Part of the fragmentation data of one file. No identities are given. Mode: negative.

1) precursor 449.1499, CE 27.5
449.1493(100)
78.9577(67)
59.0125(51)
80.9734(30)
62.9628(29)
385.1789(24)
355.1680(19)
148.9994(14)
71.0125(6)
223.1329(6)
205.1591(6)
89.0230(5)
101.0231(5)
299.0574(4)

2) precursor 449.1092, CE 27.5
269.0453(100)
59.0131(34)
191.0553(32)
449.1049(18)
151.0026(15)
275.0923(13)
125.0233(12)
71.0132(11)
89.0231(11)
231.1021(9)
85.0282(8)
152.0105(8)
187.0756(8)
270.0487(8)

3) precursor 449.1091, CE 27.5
167.0341(100)
125.0234(36)
197.0450(23)
329.0665(16)
81.0333(15)
59.0125(14)
99.0439(13)
117.0335(12)
95.0490(7)
287.0783(7)
137.0235(6)
123.0442(6)
275.0929(6)
235.0246(5)

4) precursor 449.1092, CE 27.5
269.0453(100)
59.0131(34)
191.0553(32)
449.1049(18)
151.0026(15)
275.0923(13)
125.0233(12)
71.0132(11)
89.0231(11)
231.1021(9)
85.0282(8)
152.0105(8)
187.0756(8)
270.0487(8)

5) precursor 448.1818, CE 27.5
61.9870(100)
59.0125(22)
125.0233(17)
259.0608(14)
269.0453(12)
287.0555(12)
275.0923(9)
71.0125(6)
89.0230(5)
167.0340(5)
151.0026(4)
187.0758(4)
191.0554(4)
153.0182(3)

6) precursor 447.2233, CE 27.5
59.0125(100)
71.0125(15)
89.0231(12)
101.0231(8)
161.0446(8)
113.0233(7)
179.0551(7)
85.0282(5)
119.0339(5)
73.0282(5)
135.0076(3)

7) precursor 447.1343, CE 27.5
447.1344(100)
78.9578(43)
149.0000(20)
179.0107(3)
96.9685(3)
431.1029(3)
158.9248(2)
205.1591(2)
285.0399(1)

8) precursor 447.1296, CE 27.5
243.0660(100)
108.0205(20)
152.0106(18)
135.0078(15)
91.0177(15)
244.0694(7)
123.0077(6)
59.0125(5)
285.0406(5)
109.0286(4)
137.0236(3)

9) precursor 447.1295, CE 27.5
243.0658(100)
108.0205(20)
152.0105(18)
135.0077(16)
91.0177(14)
153.0184(8)
109.0285(8)
244.0693(7)
123.0076(6)
59.0125(5)
285.0404(4)
137.0235(3)

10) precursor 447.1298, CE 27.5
243.0661(100)
108.0206(23)
152.0106(20)
91.0177(17)
135.0078(17)
244.0695(7)
123.0078(7)
109.0287(5)
137.0234(4)
59.0125(3)
285.0404(3)

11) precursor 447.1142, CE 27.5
125.0233(100)
59.0125(95)
447.1138(58)
169.0133(45)
71.0125(21)
89.0232(20)
124.0157(13)
133.0495(11)
123.0076(10)
161.0443(9)
387.2027(8)
151.0027(8)
113.0231(8)
153.0549(8)

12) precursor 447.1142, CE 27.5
447.1141(100)
125.0234(67)
168.0055(66)
149.9949(39)
124.0155(25)
133.0496(15)
313.0562(13)
123.0077(10)
169.0133(8)
137.0233(7)
71.0125(6)
89.0231(6)
109.0283(5)
97.0284(5)

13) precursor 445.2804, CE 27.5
59.0125(100)
311.2229(13)
89.0232(4)
91.0390(3)

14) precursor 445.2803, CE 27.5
59.0125(100)
311.2227(10)
96.9588(5)
71.0125(4)

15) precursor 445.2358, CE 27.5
277.2171(100)
78.9577(18)
445.2358(18)
167.0106(15)
110.9841(13)
278.2205(8)
185.0211(4)

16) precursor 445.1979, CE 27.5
59.0125(100)
355.1675(21)
167.0704(17)
385.1786(10)
148.9997(6)
297.1129(6)
205.1587(5)
99.0803(3)
78.9577(3)

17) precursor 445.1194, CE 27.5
103.0025(100)
75.0074(66)
59.0125(15)
341.1089(13)
104.0342(13)
71.0125(9)
89.0232(8)
161.0234(7)
85.0283(7)
179.0554(5)
101.0232(5)
235.0612(4)
135.0441(3)
113.0233(3)

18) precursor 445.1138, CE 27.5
152.0105(100)
445.1141(63)
108.0205(63)
147.0442(21)
59.0125(9)
297.0617(7)
153.0175(5)
109.0291(5)
71.0126(4)
69.0333(4)
125.0232(3)

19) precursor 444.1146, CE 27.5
106.0650(100)
150.0550(57)
444.1143(47)
194.0451(26)
400.1246(25)
249.0612(16)
59.0125(11)
71.0125(10)
113.0233(9)
75.0074(8)
85.0281(8)
267.0721(5)
99.0076(4)
72.9917(4)

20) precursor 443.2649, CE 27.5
59.0125(100)
309.2070(7)
69.8831(4)
197.1180(4)
291.1969(3)

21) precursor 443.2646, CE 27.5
59.0125(100)
309.2068(9)
197.1175(5)
291.1961(4)

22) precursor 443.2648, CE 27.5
59.0125(100)
309.2071(16)
197.1176(8)
291.1965(5)
91.0389(5)

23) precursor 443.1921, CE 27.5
443.1918(100)
59.0125(51)
71.0125(37)
101.0232(31)
89.0231(25)
113.0232(13)
85.0282(13)
119.0340(9)
73.0282(8)
83.0126(6)
72.9920(3)
99.0075(3)
55.0176(3)
95.0126(3)

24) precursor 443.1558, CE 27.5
205.0499(100)
190.0263(79)
443.1552(66)
59.0125(29)
223.0605(27)
175.0028(27)
164.0469(14)
71.0125(14)
101.0232(10)
149.0233(10)
401.1445(9)
85.0281(7)
73.0282(6)
206.0534(6)

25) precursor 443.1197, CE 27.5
134.0363(100)
267.0717(90)
153.0184(87)
443.1157(70)
59.0125(66)
193.0499(64)
175.0391(61)
71.0125(55)
160.0158(50)
113.0233(49)
85.0282(48)
99.0076(37)
109.0284(37)
249.0614(33)

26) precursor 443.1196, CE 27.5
443.1190(100)
108.0205(71)
152.0105(68)
109.0284(48)
153.0183(41)
85.0281(8)
71.0125(6)
59.0125(6)
95.0126(5)
123.0077(5)
69.0332(4)
81.0334(2)
97.0283(2)
125.0233(2)

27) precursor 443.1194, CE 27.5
153.0183(100)
109.0283(38)
135.0077(22)
91.0177(6)
65.0383(5)
154.0217(3)

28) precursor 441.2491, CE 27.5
59.0125(100)

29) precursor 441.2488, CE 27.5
59.0125(100)
307.1910(5)

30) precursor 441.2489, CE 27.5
59.0125(100)
217.0025(5)
307.1907(4)
289.1815(4)

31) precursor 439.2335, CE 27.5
59.0125(100)
137.0234(99)
93.0333(65)
71.0125(21)
101.0232(19)
73.0281(16)
89.0231(8)
113.0232(8)
83.0125(5)
138.0268(5)
85.0281(4)
161.0450(3)

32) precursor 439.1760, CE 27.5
135.0441(100)
439.1759(47)
303.1237(25)
105.0334(16)
167.0341(7)
136.0474(3)

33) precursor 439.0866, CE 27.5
96.9684(100)
78.9577(40)
96.9592(17)

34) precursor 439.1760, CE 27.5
135.0441(100)
439.1758(53)
303.1238(15)
165.0184(12)
105.0334(8)
285.1129(6)
167.0340(5)
121.0283(5)
123.0442(5)
136.0476(4)
421.1651(3)
134.0362(3)

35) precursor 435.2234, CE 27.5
71.0125(100)
101.0232(73)
59.0125(68)
289.1655(65)
85.0282(49)
161.0446(49)
73.0282(35)
113.0233(34)
435.2222(26)
83.0125(23)
99.0075(15)
89.0231(14)
125.0233(10)
159.0289(9)

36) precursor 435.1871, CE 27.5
435.1860(100)
185.1175(88)
59.0125(39)
113.0233(24)
71.0125(22)
85.0282(21)
249.0616(20)
75.0074(19)
273.0405(11)
99.0074(10)
287.1496(10)
87.0073(8)
89.0232(7)
173.0447(7)

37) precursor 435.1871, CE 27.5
435.1860(100)
185.1175(83)
59.0125(44)
287.1495(22)
113.0233(20)
85.0282(20)
249.0609(19)
75.0074(17)
71.0125(15)
227.1286(10)
287.1853(9)
99.0075(7)
87.0074(7)
273.0399(6)

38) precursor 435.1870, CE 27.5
59.0125(100)
99.0076(64)
71.0125(42)
89.0232(37)
73.0282(33)
191.0553(25)
435.1868(24)
101.0232(23)
393.1762(20)
149.0446(18)
113.0233(17)
161.0444(9)
131.0338(9)
203.0553(8)

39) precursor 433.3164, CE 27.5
59.0125(100)
152.9948(13)
78.9578(12)
265.2175(4)

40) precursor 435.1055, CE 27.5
353.1026(100)
375.0843(18)
354.1061(10)
309.0399(7)
330.0375(5)
297.0404(5)
393.0925(5)
399.1028(4)
298.0486(4)

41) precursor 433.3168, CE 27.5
59.0125(100)
265.2169(19)
152.9947(6)
78.9578(4)

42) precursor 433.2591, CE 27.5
145.0284(100)
433.2592(35)
119.0491(27)
163.0391(19)
117.0334(17)
287.2226(8)
59.0125(5)
146.0320(4)

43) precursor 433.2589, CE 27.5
145.0284(100)
433.2589(34)
119.0491(24)
117.0334(19)
163.0391(18)
59.0125(8)
287.2227(8)
146.0319(5)

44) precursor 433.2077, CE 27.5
59.0125(100)
300.0272(48)
271.0247(24)
301.0338(14)
255.0294(11)
71.0125(6)
89.0232(5)
243.0295(5)
101.0233(4)
227.0703(4)
151.0022(3)
271.0594(3)

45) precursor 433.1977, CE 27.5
335.1246(100)
148.0394(52)
273.1244(32)
124.0757(31)
291.1350(29)
122.0600(26)
166.0501(14)
317.1140(11)
150.0550(11)
168.0658(11)
136.0392(8)
336.1281(7)
59.0124(7)
94.0651(7)

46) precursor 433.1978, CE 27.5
335.1245(100)
148.0394(71)
291.1349(50)
273.1243(41)
124.0757(39)
122.0600(35)
150.0551(18)
166.0500(18)
433.1974(17)
136.0393(13)
317.1142(12)
168.0656(12)
94.0650(10)
120.0443(9)

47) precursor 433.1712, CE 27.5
433.1708(100)
249.0613(30)
113.0232(28)
85.0282(27)
75.0074(26)
59.0125(23)
71.0125(22)
183.1018(21)
139.1119(16)
99.0075(13)
69.0333(12)
267.0725(11)
87.0074(10)
313.0616(9)

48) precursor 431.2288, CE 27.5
59.0125(100)
71.0125(29)
73.0281(24)
101.0232(23)
113.0232(14)
153.0911(10)
89.0231(9)
357.1339(9)
209.1540(8)
83.0125(7)
371.2069(6)
161.0236(6)
255.0296(6)
284.0324(6)

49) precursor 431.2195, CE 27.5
152.9948(100)
78.9577(76)
431.2200(10)
96.9683(6)
59.0125(5)
171.0055(3)

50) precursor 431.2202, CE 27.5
152.9949(100)
78.9578(54)
96.9684(7)
431.2195(6)
171.0056(4)

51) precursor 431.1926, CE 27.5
59.0125(100)
183.1383(20)
165.1276(13)
227.1285(13)
293.1397(12)
311.0564(5)
71.0125(5)
268.0371(4)
283.0618(3)
101.0234(3)
251.1289(3)

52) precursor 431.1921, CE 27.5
227.1282(100)
183.1382(72)
59.0125(49)
165.1275(35)
71.0125(15)
251.1288(12)
73.0282(10)
101.0232(10)
113.0234(6)
89.0231(6)
228.1318(5)
268.0367(5)
184.1415(4)
209.1178(4)

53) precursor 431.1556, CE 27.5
59.0125(100)
209.0813(17)
109.0283(13)
153.0185(13)
179.0343(6)
194.0579(5)
125.0233(5)
161.0232(5)
89.0231(4)
57.0332(4)
71.0126(3)

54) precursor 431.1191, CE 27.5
153.0183(100)
109.0283(94)
89.0231(31)
431.1189(18)
135.0077(11)
133.0495(8)
65.0383(8)
71.0125(5)
67.0176(3)
154.0217(3)

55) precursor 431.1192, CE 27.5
431.1191(100)
152.0106(63)
108.0205(57)
109.0285(48)
153.0184(38)
89.0232(20)
315.0721(14)
387.0928(12)
133.0497(8)
71.0126(7)
297.0616(7)
85.0282(7)
59.0126(5)
123.0076(3)

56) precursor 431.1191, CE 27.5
153.0183(100)
109.0283(73)
89.0231(26)
431.1162(25)
59.0125(9)
71.0125(8)
133.0497(8)
135.0078(6)
65.0383(5)
101.0233(5)
154.0217(4)
113.0233(4)
85.0282(3)
125.0233(3)

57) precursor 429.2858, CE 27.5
59.0125(100)
295.2279(11)

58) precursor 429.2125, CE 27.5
59.0125(100)
89.0231(17)
71.0125(12)
119.0338(7)
101.0233(7)
113.0234(5)

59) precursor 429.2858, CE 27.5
59.0125(100)
295.2279(11)

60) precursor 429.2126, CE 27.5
59.0125(100)
89.0231(17)
153.0183(12)
71.0125(12)
119.0338(7)
101.0231(6)
113.0231(5)
109.0283(5)
179.0552(5)

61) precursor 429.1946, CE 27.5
115.9196(100)
116.9275(6)
99.9245(6)
116.9196(5)
172.9536(5)
429.1951(4)

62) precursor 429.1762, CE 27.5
59.0125(100)
223.1335(55)
267.1236(53)
284.0326(31)
135.0441(21)
89.0231(14)
187.1122(13)
71.0125(13)
107.0491(11)
285.0396(11)
101.0232(9)
161.0963(9)
113.0234(7)
69.0333(7)

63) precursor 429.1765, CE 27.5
59.0125(100)
267.1236(63)
223.1334(61)
71.0125(17)
187.1120(14)
89.0231(14)
107.0491(13)
161.0962(9)
101.0232(9)
113.0232(8)
429.1729(7)
97.0646(6)
205.1225(6)
87.0074(5)

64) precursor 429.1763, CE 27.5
429.1764(100)
59.0125(96)
163.1120(59)
73.0282(26)
71.0125(23)
101.0232(19)
387.1658(12)
83.0126(7)
113.0232(5)
89.0231(4)
85.0282(4)

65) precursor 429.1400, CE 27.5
205.0499(100)
190.0264(80)
429.1358(52)
223.0607(27)
175.0028(26)
59.0125(16)
164.0470(12)
149.0234(10)
71.0125(8)
163.1118(7)
101.0232(7)
206.0534(5)
191.0299(4)
85.0281(4)

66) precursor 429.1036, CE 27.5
429.1034(100)
109.0283(90)
135.0077(48)
153.0184(42)
91.0176(22)
137.0235(9)
65.0383(5)
113.0232(5)
59.0125(5)
205.0499(4)
71.0125(3)
85.0280(3)
148.0157(3)
187.0390(3)

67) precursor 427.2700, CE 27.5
59.0125(100)
293.2121(15)
91.0388(4)

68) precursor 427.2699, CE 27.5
59.0125(100)
293.2115(4)

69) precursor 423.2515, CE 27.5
255.2326(100)
423.2517(15)
78.9577(12)
167.0107(9)
110.9841(9)
256.2361(8)

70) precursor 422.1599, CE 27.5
306.0760(100)
143.0453(69)
85.0282(68)
128.0344(55)
129.0185(46)
71.0125(37)
191.0552(34)
59.0124(27)
127.0752(25)
272.0885(24)
205.0345(22)
74.0236(20)
135.0440(20)
70.9210(19)

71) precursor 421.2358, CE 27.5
185.0212(100)
110.9841(50)
78.9577(28)
253.2169(27)
152.9950(4)

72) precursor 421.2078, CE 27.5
59.0125(100)
211.0968(45)
181.0497(31)
196.0733(28)
319.1758(10)
361.1873(7)
109.0284(6)
71.0125(5)
101.0232(5)

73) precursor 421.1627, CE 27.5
59.0125(100)
421.1646(87)
99.0076(33)
71.0125(25)
85.0282(18)
101.0234(18)
73.0281(17)
89.0231(17)
191.0549(14)
113.0232(14)
151.0389(13)
157.0859(12)
150.0305(10)
75.0073(10)

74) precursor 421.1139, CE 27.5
124.0156(100)
421.1122(14)
215.0708(13)
59.0125(6)
123.0077(6)
85.0282(5)
71.0126(5)
113.0233(4)
89.0233(3)
133.0496(3)
183.1382(3)

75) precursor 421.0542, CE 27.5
85.0282(100)
129.0183(93)
135.0441(42)
205.0346(33)
57.0332(22)
111.0076(22)
59.0125(16)
179.0341(15)
385.0771(15)
71.0124(13)
101.0231(10)
83.0126(9)
157.9819(6)
263.0756(6)

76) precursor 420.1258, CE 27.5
141.0170(100)
420.1258(66)
376.0988(55)
133.0495(51)
89.0231(48)
111.0188(38)
304.0783(29)
97.0030(22)
71.0124(17)
261.0720(16)
113.0227(8)
98.0109(8)
161.0448(8)
142.0248(7)

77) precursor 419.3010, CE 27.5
59.0125(100)
359.2801(37)
360.2831(3)

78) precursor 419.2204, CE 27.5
59.0126(100)
70.6009(35)
291.1967(28)
63.2131(14)
113.1122(14)
98.2049(12)
65.1422(11)
60.1524(11)

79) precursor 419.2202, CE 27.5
121.0284(100)
59.0125(20)
271.2265(8)
87.0075(7)
96.9586(5)
297.0593(4)
309.2069(4)
147.0287(4)

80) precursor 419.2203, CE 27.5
59.0125(100)
392.0670(13)
71.0124(11)
216.9574(10)

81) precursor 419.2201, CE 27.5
59.0125(100)
128.8771(79)
159.8588(45)
127.8692(35)
88.9868(28)
291.1972(11)
89.0234(10)
249.3053(8)
192.2146(8)
337.2393(7)

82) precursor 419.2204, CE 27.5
59.0126(100)
96.9592(23)
241.0283(23)
152.8248(19)
141.0262(19)
351.9512(19)

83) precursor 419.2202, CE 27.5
59.0124(100)
88.9866(45)
359.1115(18)
337.1069(16)
329.1653(15)
292.8713(14)
223.1357(13)
262.9190(13)
292.8282(11)
50.0021(11)

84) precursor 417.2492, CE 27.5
71.0125(100)
59.0125(86)
101.0231(62)
89.0231(53)
113.0232(41)
161.0445(37)
417.2513(36)
85.0282(35)
119.0339(24)
73.0281(21)
83.0125(9)
99.0075(9)
179.0552(8)
95.0125(7)

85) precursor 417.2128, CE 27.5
59.0125(100)
357.2638(3)
71.0124(3)

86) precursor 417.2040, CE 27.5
59.0125(100)
78.9577(28)
71.0124(28)
85.0283(14)
161.0437(13)
91.9628(11)
166.8166(11)

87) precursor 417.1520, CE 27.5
351.1924(100)
64.9512(69)
112.0028(56)
137.0345(50)
122.0236(31)
145.9908(29)
71.0125(29)
383.1642(19)
109.0396(18)
94.0286(17)
355.1697(16)
417.1526(16)
279.1089(14)
95.0238(13)

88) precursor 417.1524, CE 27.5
351.1924(100)
64.9512(65)
137.0347(56)
112.0029(56)
122.0237(32)
145.9908(30)
71.0125(29)
383.1647(21)
109.0396(20)
417.1528(19)
94.0287(19)
279.1092(16)
95.0239(15)
355.1696(15)

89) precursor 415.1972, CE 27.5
59.0125(100)
73.0281(77)
101.0232(68)
71.0125(59)
83.0125(24)
415.1964(24)
113.0232(17)
89.0231(17)
161.0446(12)
193.1226(10)
373.1867(9)
85.0282(8)
119.0338(7)
131.0339(5)

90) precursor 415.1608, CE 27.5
249.0612(100)
415.1606(85)
267.0719(81)
59.0125(66)
113.0232(62)
165.0912(54)
85.0282(47)
71.0125(46)
121.1011(44)
75.0074(41)
99.0075(22)
89.0231(18)
87.0074(16)
95.0126(10)

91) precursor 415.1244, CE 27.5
59.0125(100)
151.0390(16)
71.0125(4)

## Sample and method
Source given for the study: Wisteria sinensis
Mass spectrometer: Q Exactive
Project: Reference metabolome of Wisteria sinensis, several tissues, redundant spectra removed
